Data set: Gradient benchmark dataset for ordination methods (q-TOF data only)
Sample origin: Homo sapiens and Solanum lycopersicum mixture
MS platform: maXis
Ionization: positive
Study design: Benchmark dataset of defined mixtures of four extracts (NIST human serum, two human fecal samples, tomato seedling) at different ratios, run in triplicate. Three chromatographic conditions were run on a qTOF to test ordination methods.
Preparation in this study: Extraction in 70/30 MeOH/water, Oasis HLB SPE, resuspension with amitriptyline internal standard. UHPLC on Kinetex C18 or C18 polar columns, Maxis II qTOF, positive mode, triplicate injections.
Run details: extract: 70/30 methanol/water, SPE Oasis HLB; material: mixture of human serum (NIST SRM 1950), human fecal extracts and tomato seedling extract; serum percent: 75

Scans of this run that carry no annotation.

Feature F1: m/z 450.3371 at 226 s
n;mass/charge;norm. int.
1;121.1003;17
2;133.1000;17
3;135.1163;25
4;147.1161;23
5;149.1320;24
6;158.0810;29
7;159.1152;16
8;161.1313;28
9;163.1116;15
10;175.1478;33
11;177.1270;31
12;187.1479;15
13;189.1291;16
14;189.1631;21
15;199.1473;15
16;201.1639;68
17;211.1488;16
18;213.1658;17
19;215.1793;56
20;229.1583;19
21;238.1436;16
22;254.2012;17
23;321.2570;60
24;322.2622;20
25;339.2688;87
26;340.2722;19
27;414.2997;100
28;415.3039;29

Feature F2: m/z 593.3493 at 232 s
n;mass/charge;norm. int.
1;179.0708;4
2;180.0712;7
3;180.1024;100
4;181.1077;11
5;217.0514;4
6;303.1734;27
7;343.1716;10
8;344.1671;8
9;469.2945;3
10;551.2154;3

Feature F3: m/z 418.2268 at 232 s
n;mass/charge;norm. int.
1;109.1029;8
2;117.0566;8
3;130.0655;100
4;131.0698;29
5;135.1147;6
6;145.0994;11
7;152.0720;9
8;159.1200;7
9;199.1464;6
10;209.1371;4
11;229.1358;44
12;230.1418;5
13;235.1270;5
14;247.0873;5
15;271.1422;6
16;273.1570;14
17;289.1575;51
18;290.1529;9
19;301.1610;35
20;302.1563;7
21;331.2290;5
22;337.2025;6
23;339.2208;5
24;399.3311;5

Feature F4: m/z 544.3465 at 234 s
n;mass/charge;norm. int.
1;145.0997;10
2;147.1155;11
3;159.1183;22
4;162.1140;27
5;175.1495;12
6;185.1286;14
7;192.0610;17
8;199.1461;40
9;209.1314;28
10;211.1497;13
11;213.1658;28
12;214.1656;13
13;225.1615;13
14;227.1449;46
15;227.1779;19
16;236.0934;31
17;241.1920;19
18;293.2251;15
19;295.2101;12
20;295.2517;13
21;296.2474;10
22;319.2394;55
23;320.2446;14
24;337.2505;85
25;338.2521;24
26;485.2275;11
27;490.2971;100
28;491.3016;26

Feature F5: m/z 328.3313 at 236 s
n;mass/charge;norm. int.
1;119.0834;27
2;170.1510;31
3;175.0453;32
4;186.2226;100
5;188.1613;51
6;204.0334;34
7;219.1627;28
8;243.0608;36
9;263.9067;30

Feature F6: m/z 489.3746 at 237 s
n;mass/charge;norm. int.
1;107.0836;17
2;135.1133;16
3;147.1157;12
4;149.1301;12
5;159.1145;21
6;161.1301;15
7;163.1463;12
8;175.1494;36
9;177.1593;26
10;179.1406;11
11;185.1340;18
12;187.1462;35
13;188.1556;11
14;189.1629;84
15;190.1656;17
16;191.1758;18
17;199.1490;15
18;201.1649;67
19;203.1764;16
20;205.1591;100
21;206.1641;12
22;207.1748;15
23;219.1764;40
24;395.3349;14
25;407.3336;37
26;408.3414;20
27;425.3448;18
28;453.3369;15

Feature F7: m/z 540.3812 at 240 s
n;mass/charge;norm. int.
1;104.1037;9
2;112.0868;6
3;124.9995;9
4;133.1039;5
5;143.0696;5
6;146.0986;4
7;151.1420;5
8;161.1299;5
9;166.0611;5
10;184.0135;6
11;184.0737;100
12;185.0769;10
13;189.1659;5
14;245.1079;5
15;337.2233;5
16;339.2192;13
17;413.2564;5

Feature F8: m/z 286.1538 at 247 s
n;mass/charge;norm. int.
1;115.0527;16
2;135.0433;25
3;143.0485;23
4;151.0986;3
5;159.0434;6
6;171.0439;22
7;172.0433;3
8;173.0601;7
9;201.0548;100
10;202.0582;13

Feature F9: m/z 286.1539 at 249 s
n;mass/charge;norm. int.
1;115.0536;24
2;116.0577;3
3;117.0691;2
4;135.0437;28
5;136.0467;3
6;143.0490;25
7;144.0526;3
8;151.0997;3
9;159.0439;6
10;171.0438;23
11;172.0486;3
12;173.0594;10
13;201.0547;100
14;202.0577;14

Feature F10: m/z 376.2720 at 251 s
n;mass/charge;norm. int.
1;95.0865;4
2;105.0658;3
3;125.0708;11
4;126.0519;4
5;145.1009;4
6;147.1178;3
7;149.1299;3
8;161.1320;3
9;187.1485;5
10;208.1466;15
11;209.1290;60
12;210.1072;5
13;210.1345;6
14;218.1289;26
15;219.1101;6
16;219.1284;5
17;261.1804;3
18;274.1959;6
19;275.1759;34
20;276.1784;7
21;292.2030;73
22;293.1884;38
23;294.1859;9
24;302.1873;100
25;303.1892;16
26;331.2181;3
27;357.2758;4
28;358.2536;7

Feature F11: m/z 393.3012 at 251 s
n;mass/charge;norm. int.
1;119.0836;4
2;145.1039;3
3;149.0215;2
4;150.0726;2
5;173.1317;3
6;187.1483;2
7;199.1523;3
8;209.1272;18
9;210.1308;3
10;214.1685;2
11;215.1753;2
12;218.1282;5
13;241.1931;2
14;269.9379;3
15;275.1765;4
16;292.2025;13
17;293.1869;13
18;302.1881;12
19;303.1887;5
20;355.2660;2
21;355.9506;3
22;356.2686;3
23;358.2295;2
24;359.2509;3
25;376.2598;100
26;377.2202;3
27;377.2632;23
28;378.2623;3

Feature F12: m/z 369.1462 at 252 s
n;mass/charge;norm. int.
1;117.0311;18
2;125.9928;3
3;136.0488;5
4;137.0602;4
5;145.0278;81
6;146.0337;6
7;149.0566;6
8;151.0761;8
9;161.0605;12
10;163.0347;2
11;175.0763;4
12;177.0545;100
13;178.0580;14
14;193.0629;3
15;199.0746;3
16;203.0724;2
17;210.0696;3
18;219.0664;4
19;221.0645;6
20;222.0656;3
21;225.0920;10
22;253.0865;36
23;254.0883;5
24;259.0872;2
25;285.1121;16
26;286.1139;4
27;308.0947;2
28;339.2231;2

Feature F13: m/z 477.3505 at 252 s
n;mass/charge;norm. int.
1;130.0636;7
2;141.0643;100
3;147.1170;6
4;151.0757;9
5;165.0947;8
6;177.0503;5
7;319.1703;6
8;395.2212;6
9;413.2252;8
10;417.3086;19
11;431.2612;8
12;449.2605;21
13;475.2946;10

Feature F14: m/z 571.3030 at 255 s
n;mass/charge;norm. int.
1;110.0948;3
2;135.0436;10
3;171.0451;4
4;189.1475;3
5;201.0550;63
6;202.0587;14
7;253.0751;3
8;286.1436;100
9;287.1461;17
10;311.2685;3
11;489.9859;3
12;528.3162;3
13;551.2969;3

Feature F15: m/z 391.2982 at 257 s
n;mass/charge;norm. int.
1;107.0845;9
2;121.0999;9
3;131.0849;9
4;133.0992;13
5;135.1165;9
6;145.1005;73
7;146.1036;9
8;147.1160;19
9;149.1320;25
10;157.1009;11
11;159.1170;20
12;161.1317;11
13;173.1319;9
14;185.1325;13
15;187.1482;11
16;199.1482;36
17;200.1519;8
18;201.1644;27
19;213.1638;31
20;215.1796;34
21;227.1428;10
22;227.1799;20
23;245.1548;10
24;309.2575;100
25;310.2603;22
26;319.2403;13
27;337.2524;16
28;355.2630;47

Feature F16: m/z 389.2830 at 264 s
n;mass/charge;norm. int.
1;105.0695;14
2;107.0844;19
3;119.0864;15
4;121.1000;16
5;131.0837;14
6;133.0998;19
7;145.1013;33
8;147.1154;100
9;148.1163;10
10;159.1159;21
11;161.1335;22
12;171.1154;11
13;187.1483;12
14;197.1297;29
15;199.1505;43
16;201.1614;13
17;211.1459;24
18;213.1644;47
19;214.1682;18
20;215.1473;12
21;225.1653;11
22;229.1626;14
23;307.2427;30
24;325.2533;86
25;326.2549;17
26;335.2367;36
27;353.2489;43
28;371.2571;12

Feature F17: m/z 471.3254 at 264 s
n;mass/charge;norm. int.
1;121.0997;15
2;131.0671;9
3;165.0884;10
4;184.0723;100
5;185.0813;13
6;196.0608;9
7;315.8910;10
8;359.2522;9
9;373.1910;9
10;427.2269;14
11;433.2350;21
12;445.2201;16
13;464.2425;14

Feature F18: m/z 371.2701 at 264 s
n;mass/charge;norm. int.
1;105.0676;7
2;114.1037;4
3;117.9620;4
4;130.0964;5
5;145.0283;5
6;147.1132;5
7;150.0836;5
8;155.0107;4
9;187.1499;7
10;189.0819;6
11;197.1286;7
12;199.1498;7
13;204.9762;5
14;211.2066;8
15;232.9245;6
16;243.9423;4
17;245.9354;5
18;247.9345;7
19;268.2245;5
20;268.2648;100
21;269.2731;18
22;270.9767;5
23;285.9549;4
24;307.2437;7
25;309.9543;5
26;325.2533;4
27;331.9381;4
28;353.9551;5

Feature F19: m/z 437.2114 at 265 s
n;mass/charge;norm. int.
1;120.0830;18
2;120.9677;18
3;121.1015;28
4;133.1002;16
5;145.0997;40
6;159.1201;27
7;163.1456;23
8;173.1329;18
9;183.1092;20
10;187.1425;19
11;201.1667;20
12;213.1591;16
13;242.1581;23
14;280.2639;100
15;303.1211;22
16;325.1579;15
17;349.2264;18
18;381.3172;30
19;435.2697;16

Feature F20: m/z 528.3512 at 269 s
n;mass/charge;norm. int.
1;107.0865;16
2;136.0392;17
3;147.1153;20
4;154.0490;22
5;159.1189;20
6;161.1343;31
7;175.1465;26
8;185.1328;14
9;187.1483;16
10;191.1479;14
11;199.1458;18
12;201.1630;28
13;211.1464;17
14;213.1622;20
15;215.1782;46
16;218.0816;37
17;225.1630;18
18;229.1602;20
19;236.0917;100
20;239.1768;15
21;243.1748;24
22;262.1033;16
23;321.2599;28
24;339.2692;55
25;340.2719;17
26;382.1963;17
27;492.3081;56
28;493.3175;20

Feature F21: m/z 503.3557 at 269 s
n;mass/charge;norm. int.
1;95.0846;8
2;119.0857;7
3;121.0963;6
4;133.1010;10
5;147.1159;7
6;161.0935;8
7;161.1345;14
8;163.1032;6
9;163.1476;9
10;173.1338;20
11;175.1475;13
12;177.1655;11
13;187.1468;12
14;189.1264;7
15;189.1635;15
16;191.1449;14
17;201.1636;8
18;203.1796;100
19;204.1836;10
20;207.1374;7
21;217.1615;7
22;221.1518;6
23;393.3083;6
24;411.3351;13
25;421.3035;7
26;439.3234;10
27;457.3422;8
28;501.3414;7

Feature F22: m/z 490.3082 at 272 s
n;mass/charge;norm. int.
1;86.0939;6
2;104.1056;34
3;105.1080;4
4;124.9988;2
5;146.9485;2
6;146.9807;20
7;177.1602;2
8;178.0510;3
9;184.0734;8
10;185.0808;3
11;196.0626;7
12;197.0603;2
13;201.1676;4
14;216.9770;5
15;228.9780;3
16;229.2161;2
17;285.1795;3
18;285.2433;33
19;286.2405;8
20;287.2495;3
21;296.0577;2
22;303.1857;2
23;387.1841;3
24;388.1915;3
25;431.2171;100
26;432.2199;19
27;450.2840;5
28;472.3011;3

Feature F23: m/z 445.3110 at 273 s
n;mass/charge;norm. int.
1;109.0631;18
2;121.0649;16
3;125.0957;14
4;161.0955;20
5;165.1266;26
6;171.1161;16
7;173.0950;32
8;181.1214;27
9;183.1178;19
10;185.1323;23
11;191.1425;14
12;197.1326;19
13;209.1343;13
14;215.1436;16
15;227.1429;31
16;245.1534;23
17;247.1453;15
18;265.1588;34
19;283.1700;25
20;301.1804;32
21;311.2002;22
22;313.2157;14
23;331.2281;34
24;391.2621;21
25;409.2735;60
26;410.2767;17
27;427.2849;100
28;428.2884;28

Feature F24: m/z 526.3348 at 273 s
n;mass/charge;norm. int.
1;107.0847;6
2;133.0996;7
3;136.0388;6
4;145.1015;31
5;147.1133;6
6;149.1310;16
7;159.1165;8
8;161.1328;7
9;163.1497;5
10;199.1468;15
11;201.1640;16
12;213.1634;9
13;215.1784;15
14;227.1457;6
15;227.1778;9
16;236.0916;6
17;245.1546;8
18;255.1746;7
19;309.2577;100
20;310.2611;21
21;319.2439;11
22;327.2677;6
23;337.2525;21
24;338.2562;5
25;355.2650;34
26;356.2688;8
27;373.2748;9
28;464.2696;6

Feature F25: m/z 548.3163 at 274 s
n;mass/charge;norm. int.
1;202.9721;15
2;285.2431;16
3;309.2679;16
4;485.2861;16
5;494.0204;21
6;512.2853;23
7;513.2708;21
8;528.2910;22
9;530.2867;100
10;531.2979;48
11;546.3578;16

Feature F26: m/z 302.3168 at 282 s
n;mass/charge;norm. int.
1;76.9282;20
2;88.0730;53
3;102.0907;32
4;103.0570;19
5;106.0829;68
6;118.0763;19
7;121.0984;19
8;180.0018;20
9;223.0206;19
10;234.0414;20
11;258.2751;33
12;284.2974;100
13;285.2885;20

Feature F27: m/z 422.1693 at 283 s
n;mass/charge;norm. int.
1;201.0809;4
2;242.1110;11
3;243.1188;3
4;256.1233;9
5;257.1314;5
6;270.1404;100
7;271.1443;24
8;282.1339;4
9;283.1448;3
10;284.1555;26
11;285.1561;6
12;328.1462;4
13;342.1621;10
14;343.1667;5
15;344.1772;12
16;345.1795;2

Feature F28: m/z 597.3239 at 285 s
n;mass/charge;norm. int.
1;91.0566;2
2;95.0515;5
3;95.0846;5
4;98.9873;2
5;104.1043;5
6;109.0271;2
7;109.0985;4
8;109.1459;2
9;119.0864;4
10;133.0999;6
11;147.1133;3
12;151.1484;3
13;155.0103;22
14;161.1312;3
15;163.0663;2
16;173.0180;6
17;184.0689;4
18;193.1566;2
19;245.2296;4
20;261.0365;6
21;263.2396;7
22;319.2625;2
23;335.0752;4
24;337.1926;2
25;337.2740;100
26;338.2415;3
27;338.2778;25
28;339.2867;3

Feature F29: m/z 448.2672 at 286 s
n;mass/charge;norm. int.
1;86.0058;15
2;88.0216;8
3;91.0552;12
4;105.0680;13
5;107.0828;11
6;111.0292;6
7;112.0201;8
8;116.0687;9
9;117.0687;9
10;119.0821;10
11;121.0998;7
12;128.0615;9
13;129.0677;10
14;131.0146;12
15;131.0863;13
16;132.0102;100
17;145.1047;8
18;146.0231;9
19;151.0782;7
20;155.0868;9
21;158.0240;10
22;159.1174;11
23;160.0434;12
24;162.1353;6
25;169.1006;8
26;192.0329;13
27;388.2289;29
28;402.2411;14

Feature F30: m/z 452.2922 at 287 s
n;mass/charge;norm. int.
1;93.0707;13
2;95.0809;7
3;104.1070;20
4;107.0854;9
5;109.1006;6
6;110.1027;6
7;119.0799;8
8;124.9994;8
9;136.1189;9
10;137.0585;7
11;146.1032;6
12;159.1127;7
13;161.1356;7
14;163.0766;9
15;173.0316;6
16;177.0931;10
17;181.1197;6
18;184.0737;20
19;201.1670;15
20;213.1584;8
21;237.2224;7
22;280.2625;36
23;281.2672;10
24;311.2572;100
25;312.2632;39
26;357.2762;20
27;358.2998;7
28;435.3399;6

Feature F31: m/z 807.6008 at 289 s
n;mass/charge;norm. int.
1;357.2798;5
2;415.2823;100
3;416.2847;25
4;417.2878;3
5;433.2926;13
6;434.2971;3

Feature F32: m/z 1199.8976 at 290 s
n;mass/charge;norm. int.
1;415.2823;100
2;416.2861;26
3;417.2901;4
4;433.2929;14
5;434.2943;3
6;807.5750;6
7;808.5784;4

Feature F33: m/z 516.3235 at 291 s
n;mass/charge;norm. int.
1;86.0935;4
2;104.1062;44
3;105.1077;2
4;146.9809;25
5;163.0125;3
6;184.0734;17
7;293.1824;2
8;311.1832;2
9;311.2592;26
10;312.2566;4
11;333.2464;2
12;413.2034;3
13;447.2404;3
14;457.2326;100
15;458.2347;26
16;459.2425;4
17;476.3242;3

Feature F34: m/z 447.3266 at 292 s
n;mass/charge;norm. int.
1;95.0846;16
2;121.0999;13
3;131.0820;16
4;133.1006;31
5;135.1167;11
6;145.1008;25
7;147.1166;17
8;157.1029;14
9;159.1174;14
10;163.1109;13
11;171.1152;18
12;173.1316;37
13;185.1313;15
14;187.1485;44
15;197.1347;13
16;199.1464;14
17;211.1453;14
18;215.1431;15
19;239.1779;14
20;279.2088;20
21;297.2208;33
22;315.2333;100
23;316.2350;21
24;333.2434;20
25;411.2872;61
26;412.2941;15
27;429.2998;59
28;430.3044;13

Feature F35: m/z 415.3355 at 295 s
n;mass/charge;norm. int.
1;91.0528;11
2;95.0820;11
3;105.0690;18
4;119.0843;14
5;131.0839;26
6;133.0987;13
7;135.1184;15
8;145.0999;25
9;147.1135;21
10;149.1279;14
11;159.1181;19
12;161.1343;11
13;171.1154;19
14;173.1362;21
15;175.1458;11
16;185.1293;19
17;187.1473;15
18;199.1485;29
19;213.1612;27
20;215.1768;16
21;227.1809;50
22;241.1951;15
23;255.2085;22
24;287.2021;14
25;289.2160;17
26;303.2377;12
27;397.3076;100
28;398.3181;14

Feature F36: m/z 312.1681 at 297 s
n;mass/charge;norm. int.
1;103.0529;7
2;105.0682;2
3;112.0758;5
4;131.0488;15
5;138.0896;4
6;141.0693;97
7;142.0719;6
8;149.0227;2
9;159.0429;7
10;161.0604;2
11;164.1055;4
12;169.0649;100
13;170.0690;13
14;185.0622;2
15;197.0598;35
16;198.0625;3
17;199.0743;29
18;200.0812;4
19;207.0291;2
20;209.0592;3
21;223.0656;2
22;224.9995;2
23;225.0436;13
24;227.0702;48
25;228.0745;7
26;237.1232;2

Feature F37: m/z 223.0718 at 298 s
n;mass/charge;norm. int.
1;145.0352;14
2;149.0267;15
3;169.0334;20
4;190.9998;44
5;192.0061;38
6;192.9984;21
7;196.9743;25
8;207.0304;100
9;209.0097;82
10;210.0149;20
11;211.0107;15

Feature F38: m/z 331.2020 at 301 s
n;mass/charge;norm. int.
1;149.0588;10
2;165.0900;6
3;169.1014;8
4;173.0585;19
5;175.0776;5
6;183.0805;11
7;187.0756;7
8;191.1061;26
9;197.0956;31
10;199.1130;5
11;200.0831;6
12;201.0906;5
13;203.1060;11
14;205.1243;12
15;211.1125;7
16;215.1069;100
17;216.1110;16
18;217.1215;11
19;225.1274;31
20;226.1295;8
21;229.1219;16
22;243.1038;5
23;243.1386;24
24;245.1540;6
25;267.1745;36
26;268.1775;7
27;285.1852;48
28;286.1889;15

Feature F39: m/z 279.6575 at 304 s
n;mass/charge;norm. int.
1;86.0954;7
2;98.9810;7
3;104.1066;19
4;110.9741;5
5;112.9885;5
6;118.9204;7
7;124.9987;37
8;131.0011;11
9;136.9299;14
10;146.9957;12
11;149.0139;6
12;154.9418;9
13;162.9438;11
14;163.0186;6
15;165.0054;6
16;166.0629;9
17;172.9518;16
18;180.9585;13
19;181.0259;23
20;184.0730;100
21;190.9628;37
22;198.9660;15
23;201.0428;7
24;203.0590;6
25;216.9776;38
26;228.9804;12
27;240.1019;21
28;257.1098;5

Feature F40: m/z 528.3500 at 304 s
n;mass/charge;norm. int.
1;133.1002;9
2;135.1155;8
3;147.1170;11
4;149.1310;9
5;154.0498;7
6;159.1178;8
7;161.1326;10
8;177.1271;8
9;187.1474;7
10;201.1641;17
11;203.1433;8
12;211.1492;14
13;215.1799;22
14;218.0817;9
15;225.1634;8
16;229.1589;15
17;229.1952;8
18;236.0919;35
19;243.1741;8
20;295.2434;8
21;297.2578;9
22;321.2578;26
23;330.1719;7
24;339.2686;53
25;340.2708;14
26;382.2029;8
27;492.3118;100
28;493.3132;30

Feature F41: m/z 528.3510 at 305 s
n;mass/charge;norm. int.
1;133.1001;10
2;135.1158;13
3;147.1161;11
4;149.1318;12
5;154.0493;12
6;159.1167;9
7;161.1323;15
8;175.1487;10
9;177.1272;9
10;201.1631;16
11;203.1445;9
12;211.1475;15
13;215.1792;28
14;218.0809;12
15;225.1645;9
16;229.1586;18
17;229.1954;11
18;231.1737;8
19;236.0920;42
20;243.1748;8
21;295.2419;9
22;297.2577;8
23;321.2581;28
24;339.2689;58
25;340.2731;14
26;382.2028;10
27;492.3110;100
28;493.3147;30

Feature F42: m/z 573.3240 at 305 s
n;mass/charge;norm. int.
1;95.0870;2
2;98.9834;6
3;155.0104;13
4;173.0189;4
5;184.0722;3
6;239.2365;3
7;261.0390;4
8;313.2737;100
9;314.2762;23
10;335.0726;3

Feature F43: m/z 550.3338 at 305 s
n;mass/charge;norm. int.
1;135.1165;3
2;143.0858;4
3;145.1028;4
4;161.1293;3
5;184.0732;25
6;185.0764;4
7;203.1815;3
8;215.1832;2
9;229.1983;4
10;243.2173;3
11;250.1100;3
12;255.2089;3
13;321.2634;3
14;339.2690;3
15;340.2741;3
16;397.2739;5
17;466.2525;2
18;492.3060;8
19;493.3072;7
20;494.0094;3
21;522.3060;3
22;523.2822;3
23;530.2711;2
24;532.3035;100
25;533.3055;37
26;535.3113;4
27;541.3033;3
28;548.2709;14

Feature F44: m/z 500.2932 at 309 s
n;mass/charge;norm. int.
1;176.9895;9
2;195.0031;31
3;215.1430;4
4;227.1004;4
5;227.1773;5
6;323.2546;6
7;337.2738;46
8;339.2843;5
9;359.2686;4
10;377.2776;11
11;439.2223;19
12;441.2319;6
13;455.1890;10
14;457.2361;100
15;458.2355;21
16;459.2386;4
17;473.1983;19
18;474.1970;11

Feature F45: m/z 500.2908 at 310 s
n;mass/charge;norm. int.
1;91.0545;3
2;107.0820;4
3;119.0824;3
4;120.9628;7
5;123.1163;4
6;145.9980;4
7;157.1037;3
8;175.1470;3
9;176.9920;5
10;185.1309;4
11;195.0012;15
12;228.9815;3
13;330.2791;3
14;337.2104;9
15;337.2745;43
16;338.2795;10
17;361.2736;15
18;362.2589;5
19;377.2687;8
20;439.2196;14
21;440.2190;6
22;455.1908;4
23;457.2331;100
24;458.2332;28
25;459.2509;6
26;471.1604;3
27;473.1966;23
28;474.1990;6

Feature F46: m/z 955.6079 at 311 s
n;mass/charge;norm. int.
1;155.0057;4
2;197.0615;3
3;245.2213;3
4;263.2323;4
5;337.1620;3
6;337.2743;100
7;338.2775;20
8;351.2264;3
9;417.2398;6
10;460.2802;19
11;478.2926;55
12;479.2988;20
13;480.2884;3

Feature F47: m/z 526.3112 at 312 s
n;mass/charge;norm. int.
1;91.0527;17
2;93.0682;17
3;98.9821;17
4;105.0677;15
5;107.0847;11
6;117.0689;11
7;119.0830;13
8;131.0812;16
9;133.0995;11
10;143.0854;12
11;145.1005;30
12;147.0801;11
13;147.1153;11
14;155.0070;9
15;159.1155;19
16;171.1154;12
17;173.0218;13
18;195.0034;14
19;216.0608;13
20;236.0952;9
21;354.2812;26
22;361.2776;12
23;385.2740;100
24;386.2752;37
25;401.2665;9
26;463.2272;15
27;481.2317;64
28;482.2375;16

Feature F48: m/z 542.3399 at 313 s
n;mass/charge;norm. int.
1;86.0954;3
2;104.1063;29
3;146.9812;21
4;184.0742;16
5;337.2072;3
6;337.2726;15
7;338.2795;4
8;439.2199;2
9;473.1951;2
10;483.2484;100
11;484.2516;24
12;485.2571;5
13;502.3313;3

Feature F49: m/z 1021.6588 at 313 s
n;mass/charge;norm. int.
1;104.1058;16
2;184.0733;29
3;483.2509;8
4;484.2520;2
5;502.3281;5
6;520.3401;100
7;521.3443;23
8;522.3444;5
9;542.3208;14
10;543.3195;4

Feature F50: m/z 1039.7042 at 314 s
n;mass/charge;norm. int.
1;104.1059;9
2;184.0730;21
3;502.3305;5
4;520.3401;100
5;521.3438;26
6;522.3466;4

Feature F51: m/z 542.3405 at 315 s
n;mass/charge;norm. int.
1;86.0952;2
2;104.1058;36
3;124.9987;3
4;146.9810;18
5;184.0731;63
6;185.0761;2
7;337.2059;2
8;337.2737;15
9;338.2784;4
10;439.2217;3
11;473.1989;3
12;483.2484;100
13;484.2515;24
14;485.2536;4
15;502.3293;3
16;526.3292;3
